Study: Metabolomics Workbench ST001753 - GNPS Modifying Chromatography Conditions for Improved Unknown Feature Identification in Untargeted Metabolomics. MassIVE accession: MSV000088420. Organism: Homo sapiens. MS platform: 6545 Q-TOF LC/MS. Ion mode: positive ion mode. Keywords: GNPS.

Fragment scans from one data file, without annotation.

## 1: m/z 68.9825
41.0391 / 100; 41.0023 / 34; 41.0133 / 15

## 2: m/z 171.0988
97.9380 / 100; 143.0490 / 55; 53.9479 / 54; 83.0838 / 31; 94.9750 / 30; 122.9667 / 27; 84.0452 / 25; 67.9659 / 24; 110.9642 / 20; 98.9349 / 19; 93.9684 / 18; 83.0482 / 16; 124.0042 / 16; 148.0751 / 14; 43.0193 / 11; 153.1025 / 10; 140.9095 / 9; 102.9451 / 9; 93.0682 / 6; 81.0657 / 5; 68.9642 / 4

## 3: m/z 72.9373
72.9373 / 100; 55.9349 / 85; 45.0341 / 13; 44.9920 / 4; 55.0543 / 4

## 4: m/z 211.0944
137.0441 / 100; 193.0693 / 83; 178.9156 / 53; 135.0798 / 45; 71.0130 / 42; 113.0590 / 40; 148.9070 / 39; 149.0214 / 36; 109.0611 / 32; 65.0235 / 31; 120.9547 / 30; 93.0179 / 27; 151.8639 / 25; 148.9465 / 22; 84.9374 / 20; 151.1108 / 19; 163.0546 / 16; 107.0825 / 13; 160.0855 / 12; 164.9606 / 9; 114.9947 / 9; 111.0294 / 8

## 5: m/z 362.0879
362.0872 / 100; 265.1026 / 85; 207.0612 / 53; 113.0599 / 19; 69.0333 / 9; 185.0786 / 8; 127.0735 / 5; 266.1091 / 5; 125.0605 / 5; 71.0487 / 4; 167.0693 / 4; 70.0645 / 4; 59.0491 / 4; 127.0369 / 4; 282.1291 / 3

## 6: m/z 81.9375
49.9876 / 100; 40.9867 / 71; 54.0338 / 67

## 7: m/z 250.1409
250.1423 / 100; 135.0126 / 81; 138.9596 / 77; 166.0833 / 72; 138.0553 / 65; 120.9693 / 52; 214.9509 / 47; 102.0266 / 41; 157.0063 / 38; 187.0710 / 38; 178.1083 / 37; 71.9389 / 36; 158.0495 / 32; 202.1050 / 31; 153.9044 / 29; 232.9071 / 26; 160.8669 / 23; 162.9028 / 16; 178.0863 / 15; 207.0224 / 9; 138.9966 / 5; 166.1335 / 3

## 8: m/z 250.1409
250.1429 / 100; 84.9602 / 30; 166.0859 / 21; 187.9409 / 21; 104.0155 / 19; 184.9345 / 12; 153.0917 / 9; 232.1660 / 8; 98.9875 / 7; 147.9255 / 6; 105.0700 / 5; 150.0482 / 4; 204.9447 / 4; 97.0626 / 3; 188.7714 / 3; 93.0678 / 3; 120.0784 / 3; 109.0600 / 2; 136.0780 / 1

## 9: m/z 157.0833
52.9481 / 100; 83.9292 / 31; 75.0253 / 20; 43.0551 / 17; 51.9391 / 16; 96.9374 / 16; 56.9644 / 16; 42.0335 / 14; 70.9445 / 11; 84.9568 / 11; 128.0620 / 10; 138.9475 / 8; 49.9454 / 7; 70.9581 / 7; 108.9492 / 5; 92.9655 / 5; 65.9437 / 5; 126.9686 / 5

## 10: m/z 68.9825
41.0380 / 100; 43.3577 / 52; 68.9843 / 18

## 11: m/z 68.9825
41.0391 / 100; 65.9628 / 24

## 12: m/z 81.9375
41.0397 / 100; 53.0409 / 100; 81.9367 / 53; 65.0375 / 45; 67.0409 / 44; 40.9878 / 39; 54.0333 / 38; 42.0420 / 38; 55.0368 / 34
